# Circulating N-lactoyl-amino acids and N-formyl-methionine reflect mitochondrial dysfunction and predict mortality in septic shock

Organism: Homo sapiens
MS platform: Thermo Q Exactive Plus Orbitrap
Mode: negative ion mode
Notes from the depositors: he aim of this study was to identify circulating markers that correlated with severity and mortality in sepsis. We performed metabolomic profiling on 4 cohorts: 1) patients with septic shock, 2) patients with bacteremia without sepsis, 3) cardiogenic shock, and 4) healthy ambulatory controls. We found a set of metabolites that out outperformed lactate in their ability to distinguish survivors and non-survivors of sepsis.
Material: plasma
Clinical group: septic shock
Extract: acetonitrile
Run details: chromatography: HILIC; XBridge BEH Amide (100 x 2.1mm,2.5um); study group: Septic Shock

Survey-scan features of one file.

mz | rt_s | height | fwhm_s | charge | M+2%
230.013 | 87 | 1.0e7 | 6 | 1 | 5
114.936 | 87 | 6.2e6 | 6 | - | -
197.155 | 87 | 3.0e6 | 5 | 1 | -
116.934 | 87 | 2.8e6 | 8 | - | -
147.947 | 87 | 1.7e6 | 3 | - | -
224.062 | 87 | 1.3e6 | 6 | - | -
214.833 | 87 | 1.0e6 | 3 | - | -
101.061 | 88 | 4.0e6 | 23 | 1 | -
123.902 | 88 | 4.0e6 | 5 | - | -
239.092 | 88 | 2.2e6 | 6 | 1 | -
195.139 | 88 | 2.1e6 | 6 | 1 | -
125.900 | 88 | 1.4e6 | 6 | - | -
223.098 | 90 | 4.0e7 | 9 | 1 | -
115.040 | 90 | 4.5e6 | 6 | 1 | -
171.139 | 90 | 4.3e6 | 7 | 1 | -
864.576 | 90 | 2.3e6 | 5 | 1 | -
179.108 | 90 | 1.3e6 | 9 | 1 | -
868.607 | 90 | 1.2e6 | 6 | 1 | 19
260.023 | 90 | 1.1e6 | 7 | - | -
293.176 | 91 | 1.0e7 | 6 | 1 | 2
840.576 | 91 | 4.8e6 | 6 | 1 | -
157.087 | 91 | 2.4e6 | 6 | 1 | -
193.123 | 91 | 1.9e6 | 7 | 1 | -
419.208 | 92 | 3.7e6 | 6 | 1 | 3
762.508 | 92 | 2.8e6 | 6 | 1 | -
150.056 | 92 | 2.5e6 | 6 | 1 | -
746.513 | 92 | 1.4e6 | 5 | 1 | -
593.479 | 92 | 1.1e6 | 9 | 1 | -
748.528 | 92 | 1.1e6 | 5 | 1 | -
816.576 | 93 | 6.5e6 | 7 | 1 | -
169.123 | 93 | 5.4e6 | 7 | 1 | -
766.539 | 93 | 1.4e6 | 6 | 1 | 17
155.071 | 93 | 1.3e6 | 8 | 1 | -
738.508 | 93 | 1.0e6 | 5 | 1 | -
157.123 | 94 | 6.1e6 | 6 | 1 | -
279.614 | 94 | 1.1e6 | 6 | 2 | -
185.118 | 95 | 3.3e6 | 5 | 1 | -
187.134 | 95 | 2.3e6 | 6 | 1 | -
167.035 | 95 | 2.1e6 | 5 | 1 | -
213.150 | 95 | 1.7e6 | 6 | 1 | -
227.997 | 95 | 1.4e6 | 7 | 1 | -
313.239 | 95 | 1.2e6 | 6 | 1 | -
165.092 | 97 | 1.2e7 | 5 | 1 | -
143.108 | 97 | 1.0e7 | 5 | 1 | -
107.050 | 97 | 2.7e6 | 5 | 1 | -
151.040 | 97 | 2.6e6 | 5 | - | -
167.108 | 97 | 2.3e6 | 6 | 1 | -
101.025 | 97 | 2.0e6 | 7 | 1 | -
311.223 | 97 | 1.8e6 | 5 | 1 | -
449.218 | 97 | 1.4e6 | 4 | 1 | -
183.103 | 97 | 1.3e6 | 5 | - | -
211.134 | 97 | 1.2e6 | 7 | 1 | -
82.954 | 97 | 1.1e6 | 6 | - | -
98.025 | 97 | 1.1e6 | 6 | - | -
202.051 | 97 | 1.1e6 | 5 | - | -
182.046 | 98 | 3.6e6 | 11 | - | -
255.088 | 98 | 1.8e6 | 12 | 1 | -
129.056 | 99 | 9.6e7 | 14 | 1 | 1
283.109 | 99 | 1.9e6 | 14 | 1 | -
582.378 | 100 | 2.9e6 | 6 | 1 | 7
602.347 | 100 | 2.3e6 | 6 | 1 | -
578.347 | 101 | 7.7e6 | 6 | 1 | -
580.362 | 101 | 6.6e6 | 5 | 1 | -
254.623 | 101 | 1.6e6 | 5 | 2 | -
554.347 | 102 | 2.1e7 | 5 | 1 | 5
537.331 | 102 | 3.5e6 | 5 | 1 | 5
500.278 | 102 | 1.9e6 | 6 | 1 | -
524.278 | 102 | 1.4e6 | 5 | 1 | -
480.309 | 102 | 1.2e6 | 5 | 1 | -
561.331 | 102 | 1.1e6 | 5 | 1 | -
114.936 | 102 | 1.0e6 | 11 | - | -
87.009 | 105 | 2.0e6 | 5 | - | -
476.278 | 105 | 1.4e6 | 6 | 1 | -
146.966 | 105 | 1.2e6 | 6 | - | -
416.157 | 108 | 2.1e7 | 8 | 1 | 3
87.009 | 108 | 3.0e6 | 4 | 1 | -
179.057 | 108 | 2.2e6 | 12 | 1 | -
90.019 | 108 | 1.7e6 | 7 | - | -
114.020 | 110 | 1.3e6 | 11 | 1 | -
141.017 | 111 | 2.3e6 | 13 | - | -
468.187 | 112 | 2.0e6 | 9 | 1 | 6
78.595 | 113 | 1.6e6 | 5 | - | -
115.040 | 115 | 1.4e7 | 16 | 1 | -
155.002 | 115 | 1.1e6 | 23 | 1 | 4
254.982 | 117 | 1.7e6 | 7 | 1 | 6
707.329 | 118 | 3.4e7 | 16 | 1 | 11
165.056 | 122 | 1.3e6 | 19 | - | -
299.045 | 124 | 1.2e6 | 20 | 1 | 6
80.917 | 127 | 7.9e6 | 7 | - | -
180.842 | 127 | 1.6e6 | 12 | - | -
222.765 | 127 | 1.1e6 | 14 | - | -
121.029 | 127 | 1.0e6 | 8 | 1 | -
433.087 | 128 | 6.7e7 | 14 | 1 | 98
178.844 | 128 | 1.5e6 | 13 | - | -
451.234 | 128 | 1.1e6 | 16 | 1 | 7
80.917 | 130 | 8.4e6 | 9 | - | -
78.919 | 130 | 7.3e6 | 14 | - | -
353.138 | 132 | 1.8e6 | 34 | 1 | -
151.051 | 133 | 4.5e6 | 13 | 1 | -
211.072 | 133 | 2.7e6 | 12 | 1 | -
449.082 | 133 | 1.6e6 | 10 | 1 | 101
107.050 | 133 | 1.2e6 | 6 | - | -
454.172 | 133 | 1.1e6 | 16 | 1 | -
353.161 | 135 | 2.7e8 | 33 | 1 | 3
78.595 | 135 | 1.6e6 | 12 | - | -
537.331 | 135 | 1.1e6 | 26 | - | -
177.128 | 136 | 5.9e6 | 33 | 1 | -
107.050 | 137 | 1.2e6 | 12 | - | -
420.158 | 139 | 9.0e6 | 14 | 1 | 3
101.025 | 139 | 7.3e6 | 17 | 1 | 1
353.143 | 139 | 1.7e6 | 34 | - | -
101.061 | 139 | 1.6e6 | 43 | - | -
360.137 | 140 | 1.9e6 | 14 | 1 | -
267.124 | 140 | 1.4e6 | 30 | - | -
723.323 | 141 | 3.5e6 | 15 | 1 | 10
555.350 | 141 | 1.5e6 | 24 | - | -
131.071 | 144 | 3.8e6 | 21 | - | -
85.004 | 144 | 1.1e6 | 26 | - | -
204.066 | 152 | 1.7e6 | 27 | 1 | -
255.631 | 152 | 1.4e6 | 7 | 2 | -
115.040 | 153 | 1.6e7 | 12 | - | -
165.042 | 153 | 9.8e6 | 7 | 1 | 1
291.021 | 153 | 5.7e6 | 8 | 1 | 35
87.009 | 153 | 2.8e6 | 4 | - | -
175.097 | 153 | 1.7e6 | 7 | 1 | -
288.620 | 153 | 1.4e6 | 8 | 2 | -
90.019 | 154 | 6.5e6 | 4 | - | -
103.004 | 154 | 2.0e6 | 14 | 1 | -
172.958 | 154 | 1.8e6 | 8 | - | -
236.093 | 154 | 1.3e6 | 8 | 1 | -
75.009 | 155 | 4.3e6 | 12 | 1 | -
94.981 | 155 | 3.9e6 | 10 | - | -
367.140 | 155 | 3.3e6 | 12 | 1 | -
116.928 | 155 | 2.0e6 | 10 | - | -
155.002 | 155 | 1.1e6 | 23 | - | -
119.017 | 155 | 1.1e6 | 8 | - | -
488.124 | 156 | 2.4e6 | 12 | 1 | 4
197.068 | 156 | 1.3e6 | 7 | 1 | -
87.009 | 157 | 6.3e7 | 5 | 1 | 1
149.028 | 157 | 1.3e6 | 13 | 1 | 6
369.156 | 159 | 1.3e8 | 18 | 1 | 3
90.019 | 159 | 4.0e7 | 10 | - | -
505.033 | 159 | 2.0e6 | 18 | 1 | 33
193.122 | 160 | 1.5e6 | 19 | 1 | -
116.929 | 161 | 1.6e6 | 8 | - | -
739.319 | 162 | 1.0e7 | 16 | 1 | 11
761.300 | 162 | 1.4e6 | 30 | 1 | 10
432.151 | 171 | 1.9e6 | 23 | 1 | 4
117.056 | 172 | 3.9e7 | 25 | 1 | 1
90.019 | 172 | 1.4e7 | 5 | - | -
151.061 | 178 | 1.1e6 | 10 | 1 | -
83.025 | 178 | 1.1e6 | 43 | - | -
101.061 | 180 | 1.2e6 | 36 | - | -
141.017 | 185 | 4.0e6 | 28 | 1 | -
427.114 | 188 | 1.1e6 | 5 | 1 | 28
405.132 | 190 | 1.1e7 | 7 | 1 | 30
135.031 | 191 | 1.5e7 | 8 | 1 | -
191.020 | 191 | 9.7e6 | 14 | 1 | 2
171.008 | 191 | 2.1e6 | 7 | 1 | 35
286.925 | 191 | 1.3e6 | 8 | 1 | 100
279.039 | 192 | 4.0e7 | 8 | 1 | 32
129.019 | 192 | 7.2e6 | 13 | 1 | 1
188.035 | 192 | 5.2e6 | 8 | 1 | -
238.049 | 192 | 4.8e6 | 8 | 1 | 31
243.062 | 192 | 3.6e6 | 9 | 1 | -
150.887 | 192 | 1.1e6 | 13 | - | -
177.023 | 194 | 3.9e6 | 12 | 1 | 4
134.895 | 194 | 3.3e6 | 16 | - | -
152.884 | 194 | 1.1e6 | 13 | - | -
112.052 | 195 | 6.6e7 | 9 | 1 | -
178.051 | 195 | 1.7e7 | 10 | 1 | 1
353.161 | 195 | 2.6e6 | 15 | 1 | 3
96.970 | 195 | 1.8e6 | 10 | - | -
117.019 | 195 | 1.2e6 | 13 | 1 | -
221.030 | 195 | 1.1e6 | 12 | 1 | -
92.928 | 196 | 8.2e6 | 14 | - | -
419.112 | 196 | 3.0e6 | 10 | 1 | 31
383.135 | 197 | 2.8e7 | 10 | 1 | -
94.925 | 197 | 5.5e6 | 15 | - | -
181.051 | 198 | 3.1e7 | 13 | 1 | 1
148.028 | 198 | 2.1e7 | 9 | 1 | 34
239.093 | 198 | 1.4e7 | 12 | 1 | 1
255.135 | 198 | 2.2e6 | 16 | 1 | -
193.062 | 198 | 1.6e6 | 12 | 1 | -
190.054 | 198 | 1.6e6 | 13 | 1 | 5
440.138 | 198 | 1.2e6 | 13 | 1 | -
385.151 | 199 | 1.8e7 | 10 | 1 | 3
176.039 | 199 | 2.2e6 | 13 | - | -
281.055 | 203 | 2.1e7 | 10 | 1 | 33
157.037 | 206 | 2.6e6 | 8 | 1 | -
305.055 | 208 | 1.9e6 | 10 | 1 | 32
89.025 | 210 | 2.3e6 | 22 | - | -
619.289 | 211 | 1.2e6 | 5 | 1 | -
117.056 | 215 | 1.2e6 | 19 | - | -
386.154 | 217 | 1.8e6 | 6 | - | -
243.135 | 217 | 1.6e6 | 6 | 1 | -
241.120 | 219 | 8.4e6 | 6 | 1 | 1
103.040 | 220 | 5.8e6 | 8 | - | -
263.104 | 221 | 1.6e8 | 5 | 1 | 1
145.062 | 221 | 6.6e6 | 5 | 1 | 25
